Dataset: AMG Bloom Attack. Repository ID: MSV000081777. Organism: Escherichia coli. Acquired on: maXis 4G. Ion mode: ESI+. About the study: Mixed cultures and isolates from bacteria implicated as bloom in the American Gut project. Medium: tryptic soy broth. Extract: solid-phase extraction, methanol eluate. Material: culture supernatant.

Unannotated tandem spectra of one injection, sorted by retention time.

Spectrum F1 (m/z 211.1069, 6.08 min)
211.1077,1.00; 199.9908,0.01; 194.0774,0.02; 194.0576,0.01; 185.1212,0.01; 185.0085,0.01; 184.0897,0.01; 183.1148,0.06; 182.0731,0.01; 169.8894,0.01; 156.1032,0.01; 155.1330,0.01; 154.0462,0.07; 153.0360,0.01; 152.0458,0.01; 139.0992,0.01; 138.1059,0.02; 137.0457,0.01; 126.0583,0.01; 126.0178,0.01; 125.0480,0.02; 121.0555,0.01; 114.0708,0.04; 98.0406,0.09; 87.0840,0.03; 86.0799,0.11; 86.0454,0.02; 84.9416,0.01

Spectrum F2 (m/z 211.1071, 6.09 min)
211.1074,1.00; 207.0290,0.01; 194.0918,0.02; 192.1460,0.02; 185.1353,0.03; 183.1163,0.08; 180.0572,0.01; 171.0865,0.01; 166.0906,0.03; 155.1244,0.04; 154.0493,0.09; 153.0382,0.04; 138.1184,0.01; 138.1030,0.01; 130.9117,0.02; 125.0405,0.02; 115.0740,0.01; 114.0730,0.07; 100.0486,0.02; 98.0449,0.05; 87.0831,0.04; 86.0804,0.21

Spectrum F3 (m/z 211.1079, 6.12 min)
211.1077,1.00; 184.1193,0.01; 183.1192,0.06; 182.9194,0.01; 168.0483,0.01; 166.1129,0.02; 166.0901,0.02; 165.0738,0.02; 156.0588,0.01; 154.0497,0.03; 148.0856,0.01; 141.0764,0.02; 138.1039,0.03; 127.0657,0.02; 125.9645,0.01; 125.0487,0.01; 114.0713,0.03; 98.0614,0.02; 98.0387,0.06; 86.0802,0.10

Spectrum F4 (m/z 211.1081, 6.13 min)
211.1088,1.00; 194.0862,0.01; 189.0287,0.01; 185.1307,0.01; 184.1203,0.02; 183.1167,0.03; 169.0467,0.01; 168.1105,0.02; 167.1271,0.02; 155.1220,0.02; 154.0468,0.06; 153.0371,0.03; 141.0758,0.01; 139.0652,0.02; 138.1010,0.03; 127.0646,0.02; 126.9261,0.02; 114.0737,0.09; 98.0407,0.08; 86.1057,0.01; 86.0812,0.14

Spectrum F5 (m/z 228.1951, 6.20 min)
228.1971,1.00; 211.2456,0.02; 211.0678,0.10; 195.1013,0.04; 186.0572,0.06; 182.0728,0.11; 181.0668,0.10; 145.9286,0.04; 136.0807,0.05; 132.0777,0.03; 131.9820,0.04; 125.0500,0.03; 118.9809,0.04; 115.0126,0.07; 102.0724,0.04; 98.9875,0.05; 91.0321,0.05; 86.0817,0.12; 84.0195,0.08; 83.0712,0.11; 81.0530,0.04

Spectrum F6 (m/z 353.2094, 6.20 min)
353.2075,1.00; 351.2056,0.05; 349.3223,0.06; 334.0883,0.06; 331.2505,0.10; 331.0349,0.07; 322.0924,0.05; 314.2412,0.12; 313.2423,0.08; 307.0259,0.09; 305.0414,0.06; 298.1115,0.06; 295.0333,0.05; 289.0666,0.07; 283.0154,0.06; 264.0964,0.08; 215.1489,0.07; 175.0880,0.06; 167.0782,0.05; 147.0640,0.07; 131.0630,0.12; 129.0529,0.06; 119.0649,0.06; 116.9643,0.05; 111.0988,0.08; 82.9312,0.06; 76.9903,0.05; 75.0144,0.09

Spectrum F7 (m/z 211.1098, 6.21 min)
211.1098,1.00; 196.0674,0.01; 189.0521,0.02; 185.1306,0.01; 183.1221,0.08; 183.0806,0.01; 177.0134,0.02; 175.0875,0.02; 155.1252,0.04; 155.0504,0.01; 154.0457,0.03; 148.9883,0.01; 143.9734,0.02; 139.1081,0.02; 138.1046,0.03; 137.0867,0.01; 127.0642,0.01; 114.0679,0.03; 112.0695,0.02; 98.0442,0.07; 86.0814,0.21

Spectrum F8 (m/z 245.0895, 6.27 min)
245.0898,1.00; 230.0744,0.09; 226.1608,0.06; 221.1063,0.06; 220.8960,0.09; 217.1044,0.17; 213.0437,0.10; 212.1005,0.07; 212.0630,0.07; 197.0977,0.06; 189.0925,0.07; 188.0372,0.10; 184.8561,0.09; 181.0625,0.04; 174.8747,0.06; 162.8844,0.11; 161.9799,0.08; 155.9944,0.11; 154.0498,0.21; 147.0811,0.10; 136.0415,0.10; 124.0623,0.07; 120.0611,0.49; 98.0440,0.16; 91.0384,0.08; 86.0799,0.10

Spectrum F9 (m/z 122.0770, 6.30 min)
122.0763,0.19; 105.0527,1.00; 98.0001,0.15; 88.0101,0.08

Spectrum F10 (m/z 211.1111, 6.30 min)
211.1110,1.00; 195.0901,0.02; 194.0865,0.01; 187.9898,0.01; 185.1381,0.01; 184.1271,0.02; 183.1188,0.01; 155.1315,0.03; 154.0520,0.03; 153.0381,0.01; 152.0490,0.01; 140.1264,0.02; 139.1106,0.01; 139.0657,0.01; 138.1035,0.06; 138.0345,0.02; 136.0774,0.02; 135.0898,0.02; 115.0356,0.02; 114.0724,0.03; 100.0591,0.02; 98.0437,0.08; 86.0824,0.13; 84.0623,0.01; 84.0152,0.02

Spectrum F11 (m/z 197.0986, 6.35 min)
197.0982,1.00; 175.9906,0.02; 172.9763,0.01; 171.9596,0.01; 169.1088,0.11; 156.8613,0.01; 155.0525,0.01; 154.0508,0.08; 153.1112,0.02; 152.0777,0.01; 151.0997,0.01; 141.9313,0.02; 141.1153,0.02; 124.9873,0.01; 124.0925,0.04; 123.0688,0.02; 120.0602,0.01; 116.0091,0.02; 115.9368,0.01; 100.0599,0.02; 98.0414,0.05

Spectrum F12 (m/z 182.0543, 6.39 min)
182.0545,1.00; 177.9332,0.08; 164.9589,0.06; 164.0471,0.17; 164.0269,0.09; 163.0626,0.08; 156.0381,0.09; 155.1268,0.08; 155.0981,0.13; 153.1152,0.21; 140.0474,0.07; 135.0721,0.08; 134.0380,0.07; 111.0711,0.05; 98.0840,0.09; 97.0672,0.08; 86.0839,0.06

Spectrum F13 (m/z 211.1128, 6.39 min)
211.1122,1.00; 195.1038,0.04; 183.1234,0.05; 171.0173,0.02; 169.1280,0.02; 154.0621,0.02; 142.9761,0.02; 138.1080,0.05; 135.0684,0.02; 114.0731,0.12; 110.0409,0.02; 98.0444,0.09; 86.0820,0.20; 82.0502,0.03

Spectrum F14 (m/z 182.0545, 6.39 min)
182.0544,1.00; 169.0354,0.09; 164.0314,0.06; 163.0374,0.03; 158.9470,0.08; 156.0948,0.06; 156.0440,0.09; 155.0960,0.09; 154.1197,0.04; 153.1207,0.09; 151.0613,0.04; 147.0479,0.07; 136.0574,0.05; 127.1099,0.10; 113.0563,0.06; 105.0178,0.05; 98.0470,0.06; 90.0304,0.09; 86.0810,0.08

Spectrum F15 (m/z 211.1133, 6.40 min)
211.1145,1.00; 205.0128,0.02; 194.0868,0.02; 185.1378,0.03; 183.1238,0.07; 182.9393,0.02; 169.0547,0.01; 166.0627,0.02; 165.1124,0.02; 156.1331,0.02; 156.0616,0.01; 155.1289,0.02; 155.0816,0.02; 154.0505,0.02; 154.0330,0.02; 153.0390,0.02; 138.1141,0.08; 126.1101,0.02; 126.0601,0.02; 122.0058,0.02; 114.0721,0.02; 112.0944,0.02; 98.0460,0.03; 87.0793,0.02; 86.0806,0.14; 81.0270,0.02

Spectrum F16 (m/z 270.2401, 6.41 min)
270.2415,1.00; 265.2119,0.10; 260.9830,0.13; 228.1818,0.12; 227.2270,0.18; 218.9638,0.06; 211.1128,0.18; 210.0568,0.11; 207.9825,0.10; 180.9794,0.16; 176.1057,0.20; 151.1277,0.12; 144.9715,0.09; 130.1024,0.16; 102.0687,0.12; 88.0622,0.16

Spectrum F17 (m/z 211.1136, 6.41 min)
211.1138,1.00; 208.9894,0.02; 206.9523,0.02; 194.0905,0.02; 193.0933,0.01; 183.1197,0.10; 169.0698,0.03; 167.0343,0.02; 161.0928,0.02; 155.1293,0.02; 155.0502,0.02; 154.0464,0.05; 153.0603,0.02; 153.0408,0.02; 150.0952,0.01; 138.1066,0.03; 117.0364,0.01; 114.0794,0.03; 114.0653,0.02; 110.0454,0.01; 99.0492,0.01; 98.0457,0.08; 98.0293,0.02; 86.0818,0.14

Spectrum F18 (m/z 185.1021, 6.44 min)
185.0997,1.00; 173.1944,0.08; 166.9987,0.09; 163.9377,0.09; 163.9165,0.11; 163.0927,0.09; 161.9450,0.35; 156.1106,0.13; 155.9518,0.11; 150.9380,0.10; 143.9365,0.11; 136.0859,0.05; 132.9473,0.21; 129.0419,0.15; 127.9601,0.10; 117.9636,0.08; 117.9438,0.10; 116.9524,0.20; 115.9406,0.12; 115.0337,0.16; 114.9386,0.07; 112.0944,0.07; 110.0512,0.08; 95.0057,0.10; 86.0828,0.34

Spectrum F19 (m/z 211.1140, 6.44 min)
211.1136,1.00; 197.0962,0.02; 183.1204,0.09; 182.9032,0.02; 168.1175,0.03; 166.9993,0.02; 155.1353,0.02; 154.0507,0.07; 151.0643,0.02; 143.9764,0.02; 138.1001,0.04; 137.0463,0.02; 129.0819,0.02; 126.0360,0.02; 115.0699,0.02; 114.0759,0.02; 98.0445,0.15; 96.0299,0.02; 86.0833,0.19; 80.9344,0.02

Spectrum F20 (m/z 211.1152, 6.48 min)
211.1165,1.00; 209.1059,0.02; 183.1228,0.05; 168.1183,0.02; 168.0508,0.02; 166.1017,0.02; 156.0788,0.01; 156.0562,0.01; 155.1313,0.02; 155.0484,0.02; 154.0505,0.07; 140.1191,0.01; 138.1046,0.01; 137.0513,0.01; 126.1057,0.01; 98.0481,0.04; 96.0707,0.01; 86.0837,0.16; 82.9345,0.02

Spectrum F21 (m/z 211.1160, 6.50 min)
211.1168,1.00; 201.0194,0.02; 187.0625,0.01; 183.1230,0.05; 156.0536,0.01; 155.1306,0.01; 155.0566,0.03; 154.0495,0.05; 140.1229,0.01; 138.1114,0.04; 135.0645,0.01; 114.0739,0.01; 110.0445,0.01; 99.0480,0.02; 98.0418,0.02; 86.0844,0.19; 83.0731,0.01

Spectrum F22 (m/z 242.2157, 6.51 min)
242.2147,1.00; 226.1629,0.05; 225.1317,0.04; 225.0972,0.07; 222.8339,0.05; 217.1055,0.04; 202.0437,0.05; 198.0970,0.03; 194.9051,0.03; 182.1680,0.07; 179.9619,0.04; 178.9755,0.05; 153.0432,0.05; 138.0803,0.05; 129.0848,0.06; 120.0595,0.08; 111.1008,0.06; 109.0831,0.03; 98.0463,0.06; 84.0675,0.07

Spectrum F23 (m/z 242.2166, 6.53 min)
242.2149,1.00; 225.1330,0.08; 219.9453,0.10; 198.9287,0.06; 196.9361,0.08; 180.8916,0.07; 178.9372,0.08; 169.0588,0.14; 144.0826,0.06; 144.0631,0.09; 135.1013,0.06; 131.0315,0.07; 120.0627,0.20; 84.0697,0.19

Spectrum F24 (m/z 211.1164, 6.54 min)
211.1163,1.00; 193.0987,0.01; 183.1252,0.07; 166.1298,0.02; 166.1063,0.02; 154.0595,0.05; 140.1237,0.03; 138.1114,0.03; 114.0756,0.05; 99.0499,0.01; 98.0456,0.05; 87.0885,0.01; 86.0855,0.16

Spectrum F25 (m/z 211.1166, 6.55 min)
211.1168,1.00; 195.0387,0.01; 183.1222,0.06; 182.0846,0.02; 166.1019,0.01; 155.1345,0.02; 155.0762,0.01; 154.0430,0.01; 154.0235,0.01; 139.8487,0.01; 138.1104,0.06; 127.0668,0.03; 125.0595,0.01; 123.0672,0.02; 114.0666,0.01; 113.0561,0.01; 98.0477,0.04; 98.0342,0.02; 96.0646,0.02; 86.0850,0.13; 84.0661,0.01; 82.0536,0.02

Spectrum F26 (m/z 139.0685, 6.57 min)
139.0681,1.00; 121.0744,0.12; 121.0542,0.04; 119.9437,0.05; 103.0436,0.07; 79.0046,0.06

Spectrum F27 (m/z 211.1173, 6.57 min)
211.1176,1.00; 209.1073,0.02; 195.0939,0.02; 192.1302,0.01; 187.0403,0.02; 185.1456,0.01; 183.1236,0.11; 170.9361,0.02; 168.1189,0.02; 167.1030,0.01; 167.0562,0.01; 166.0995,0.01; 166.0826,0.02; 155.1365,0.02; 155.0613,0.02; 154.0548,0.05; 153.0422,0.02; 140.1244,0.02; 138.1122,0.03; 137.0516,0.01; 134.0678,0.02; 130.9856,0.02; 127.0715,0.02; 114.0738,0.03; 100.0573,0.02; 99.0509,0.03; 98.0464,0.03; 86.0857,0.18

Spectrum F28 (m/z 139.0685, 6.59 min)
139.0713,1.00; 122.9211,0.04; 121.0605,0.11; 120.0165,0.10; 118.9516,0.07; 113.1039,0.08; 109.0632,0.14; 95.0352,0.10

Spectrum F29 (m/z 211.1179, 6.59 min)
211.1177,1.00; 194.0910,0.01; 184.1315,0.02; 183.1251,0.08; 168.1165,0.02; 155.1345,0.06; 155.0617,0.04; 154.0498,0.02; 153.0484,0.04; 141.0456,0.02; 138.1105,0.09; 122.0685,0.02; 115.9531,0.02; 114.0714,0.04; 98.0471,0.10; 86.0838,0.11; 84.0677,0.02; 83.0533,0.03

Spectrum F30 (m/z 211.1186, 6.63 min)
211.1183,1.00; 209.1022,0.01; 185.1371,0.01; 183.1486,0.02; 183.1239,0.03; 180.0433,0.02; 166.0896,0.01; 155.1342,0.03; 154.0540,0.09; 153.0475,0.02; 140.1287,0.02; 139.1205,0.02; 138.1065,0.03; 138.0124,0.02; 127.0806,0.02; 114.0753,0.03; 99.0525,0.02; 98.0460,0.01; 97.0517,0.01; 96.0310,0.02; 89.8944,0.02; 86.0847,0.19

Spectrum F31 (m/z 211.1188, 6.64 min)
211.1186,1.00; 200.9024,0.02; 189.0304,0.02; 183.1301,0.06; 180.0384,0.03; 179.0779,0.02; 169.0395,0.02; 164.0509,0.02; 155.1397,0.02; 155.0664,0.03; 154.0534,0.03; 138.1105,0.09; 129.0325,0.02; 126.0409,0.02; 125.0577,0.01; 120.0299,0.01; 114.0787,0.04; 113.0591,0.04; 112.0135,0.02; 99.0547,0.02; 98.0497,0.02; 86.0848,0.13

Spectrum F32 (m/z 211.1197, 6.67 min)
211.1206,1.00; 209.0941,0.02; 194.0926,0.02; 185.1461,0.02; 185.1300,0.02; 183.1263,0.11; 168.1143,0.03; 166.1082,0.02; 154.0632,0.04; 153.0466,0.02; 152.9394,0.02; 148.9858,0.03; 147.9750,0.01; 140.1266,0.02; 140.0276,0.02; 139.1147,0.02; 138.1054,0.02; 127.0489,0.02; 123.0315,0.02; 114.0789,0.07; 100.0635,0.03; 98.0480,0.07; 96.0651,0.03; 86.0829,0.16

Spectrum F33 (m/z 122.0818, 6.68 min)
122.0833,0.25; 106.0582,0.13; 105.0568,1.00; 79.0471,0.07

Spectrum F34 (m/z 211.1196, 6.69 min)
211.1205,1.00; 194.0959,0.01; 192.0433,0.03; 183.1285,0.11; 180.1201,0.01; 169.0819,0.01; 156.1389,0.02; 155.1354,0.02; 154.0554,0.03; 138.1128,0.05; 136.0982,0.02; 127.0732,0.03; 125.0876,0.02; 115.0783,0.02; 98.0476,0.09; 87.0885,0.02; 86.0855,0.19; 86.0488,0.02

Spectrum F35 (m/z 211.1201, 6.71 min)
211.1202,1.00; 195.1007,0.01; 193.1214,0.02; 184.1143,0.03; 183.1278,0.06; 169.0800,0.02; 168.0506,0.01; 157.0636,0.03; 156.1331,0.01; 155.1363,0.02; 154.0528,0.11; 138.1064,0.06; 114.0784,0.07; 114.0561,0.02; 100.0644,0.02; 98.0481,0.08; 86.0846,0.13

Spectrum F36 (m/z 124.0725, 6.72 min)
124.0724,1.00; 107.0468,0.08; 99.9938,0.13; 96.0731,0.14

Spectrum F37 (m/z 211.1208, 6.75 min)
211.1211,1.00; 186.9603,0.01; 184.1332,0.02; 183.1286,0.08; 176.0750,0.01; 169.9325,0.01; 166.1141,0.02; 161.9563,0.02; 155.1391,0.02; 154.0581,0.04; 151.1040,0.01; 150.0826,0.02; 139.1183,0.02; 138.1108,0.05; 126.0624,0.02; 125.0542,0.02; 124.0249,0.01; 114.0776,0.03; 98.0490,0.04; 86.0862,0.12

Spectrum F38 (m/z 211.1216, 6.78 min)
211.1214,1.00; 194.0176,0.01; 183.1274,0.04; 167.0406,0.02; 166.1031,0.02; 155.1414,0.02; 154.0579,0.05; 152.0412,0.02; 151.0710,0.01; 149.0313,0.01; 140.1306,0.02; 138.1119,0.03; 127.0688,0.02; 126.0242,0.02; 114.0774,0.07; 98.0488,0.10; 86.0866,0.20

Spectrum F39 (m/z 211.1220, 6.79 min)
211.1217,1.00; 208.8416,0.01; 193.1247,0.01; 189.0946,0.02; 183.1321,0.06; 167.1352,0.02; 166.1057,0.01; 165.1223,0.02; 155.1270,0.01; 154.0624,0.03; 140.1304,0.02; 138.1110,0.03; 138.0406,0.01; 129.9659,0.01; 129.0874,0.01; 127.0702,0.01; 114.0784,0.02; 98.0849,0.01; 98.0484,0.02; 87.0881,0.02; 86.0861,0.15; 81.0596,0.01

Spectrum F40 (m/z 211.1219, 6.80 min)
211.1222,1.00; 185.0527,0.02; 183.1331,0.06; 166.1038,0.01; 155.1365,0.02; 155.0629,0.02; 154.0545,0.01; 153.0494,0.02; 153.0283,0.02; 152.0057,0.02; 141.1118,0.01; 139.1178,0.01; 136.0787,0.02; 127.0632,0.01; 114.0812,0.01; 98.0492,0.08; 96.0328,0.02; 87.0922,0.02; 86.0869,0.15

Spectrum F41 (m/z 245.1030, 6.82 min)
245.1022,1.00; 221.1345,0.11; 212.1255,0.19; 205.0884,0.08; 202.8757,0.09; 181.0829,0.22; 173.1059,0.11; 172.0893,0.09; 154.9870,0.12; 153.0509,0.08; 145.9438,0.08; 124.0694,0.12; 120.0684,0.27; 119.0602,0.13; 118.9527,0.13; 98.0529,0.13

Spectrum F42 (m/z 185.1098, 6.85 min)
185.1094,1.00; 181.9351,0.08; 181.1125,0.08; 180.9875,0.11; 179.9584,0.07; 162.9597,0.06; 161.9520,0.29; 161.0257,0.09; 157.1178,0.08; 157.0845,0.09; 148.9444,0.09; 145.9352,0.06; 142.9883,0.10; 141.0406,0.12; 140.0893,0.18; 134.9430,0.09; 130.0395,0.09; 127.1074,0.06; 126.9499,0.11; 118.9680,0.11; 116.9613,0.14; 116.9314,0.13; 115.9493,0.20; 114.9434,0.31; 112.0986,0.22; 102.9340,0.06; 85.0204,0.09; 74.9306,0.09

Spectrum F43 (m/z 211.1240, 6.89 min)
211.1230,1.00; 194.0900,0.02; 184.1328,0.02; 183.1343,0.09; 155.1389,0.03; 155.0680,0.02; 154.0579,0.03; 154.0342,0.03; 153.0511,0.02; 138.1128,0.04; 132.9784,0.01; 126.0705,0.02; 114.0791,0.03; 99.0535,0.05; 98.0516,0.07; 98.0261,0.02; 87.0901,0.02; 86.0871,0.14

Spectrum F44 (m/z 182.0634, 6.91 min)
182.0629,1.00; 164.0546,0.42; 155.9574,0.08; 155.1016,0.09; 153.1288,0.09; 145.0620,0.06; 140.0579,0.07; 138.1077,0.15; 127.1093,0.09; 126.0426,0.08; 123.0815,0.05; 80.0408,0.06

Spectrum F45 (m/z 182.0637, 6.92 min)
182.0652,1.00; 174.1138,0.05; 166.0638,0.09; 164.0550,0.46; 155.0955,0.06; 153.1189,0.10; 151.1116,0.08; 140.0549,0.19; 135.0634,0.10; 133.0637,0.10; 112.9556,0.13; 111.0739,0.09; 110.0630,0.07; 96.9630,0.13; 87.0476,0.09; 85.0675,0.09

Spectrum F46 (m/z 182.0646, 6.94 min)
182.0658,1.00; 175.9724,0.06; 165.0859,0.09; 164.0546,0.09; 163.0697,0.06; 155.1086,0.07; 154.0878,0.04; 153.1216,0.35; 149.0261,0.12; 140.9375,0.04; 138.0500,0.08; 128.0343,0.05; 115.9518,0.06; 110.0624,0.07; 102.9387,0.09; 85.0688,0.12

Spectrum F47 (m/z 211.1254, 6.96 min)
211.1256,1.00; 190.0383,0.02; 183.1337,0.06; 179.0775,0.02; 171.1032,0.03; 167.1373,0.03; 167.0061,0.01; 154.0610,0.05; 153.0532,0.06; 138.1174,0.04; 136.0992,0.02; 127.0663,0.03; 115.0789,0.02; 114.0819,0.10; 98.0503,0.12; 87.0912,0.02; 86.0869,0.02; 76.9332,0.02

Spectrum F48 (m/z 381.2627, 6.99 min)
381.2626,1.00; 379.2580,0.07; 375.9066,0.14; 363.9983,0.09; 333.2500,0.09; 321.0583,0.07; 291.0348,0.07; 285.0415,0.05; 282.2560,0.05; 276.0692,0.07; 246.9971,0.06; 217.1059,0.07; 216.1177,0.06; 200.8451,0.09; 197.1148,0.14; 139.0977,0.09; 138.1138,0.07; 127.0757,0.11; 116.9724,0.09; 115.0669,0.07; 109.1035,0.12; 109.0932,0.11; 100.0299,0.09; 80.9404,0.10

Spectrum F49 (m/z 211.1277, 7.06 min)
211.1289,1.00; 195.0717,0.01; 192.0255,0.02; 184.1387,0.01; 183.1335,0.08; 183.0648,0.02; 169.0748,0.02; 166.1086,0.01; 157.0812,0.02; 155.1392,0.02; 155.0680,0.01; 154.0620,0.03; 140.1175,0.02; 138.1167,0.02; 137.0641,0.02; 125.0620,0.02; 115.1181,0.01; 114.0818,0.02; 102.9583,0.01; 99.0547,0.01; 98.0505,0.11; 98.0327,0.01; 87.0917,0.01; 86.0886,0.27; 84.0747,0.02

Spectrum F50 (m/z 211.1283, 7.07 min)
211.1279,1.00; 209.1108,0.01; 197.1124,0.01; 194.1037,0.04; 183.1325,0.06; 183.0772,0.01; 165.1402,0.01; 155.1359,0.01; 154.0618,0.01; 150.0802,0.01; 148.9298,0.01; 144.1678,0.01; 142.0700,0.01; 140.1349,0.02; 138.1176,0.01; 133.9615,0.01; 126.1158,0.01; 114.0785,0.01; 99.0882,0.01; 98.0533,0.02; 87.0920,0.01; 86.0893,0.15; 80.9398,0.01; 80.0400,0.01

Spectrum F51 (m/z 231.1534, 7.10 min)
231.1499,0.49; 205.0828,0.09; 188.9621,0.08; 188.7837,0.07; 186.0267,0.05; 185.0500,0.09; 185.0006,0.06; 182.0896,0.08; 172.0744,0.11; 165.9342,0.10; 132.0994,0.18; 106.0561,0.07; 87.0791,0.14; 86.0887,1.00
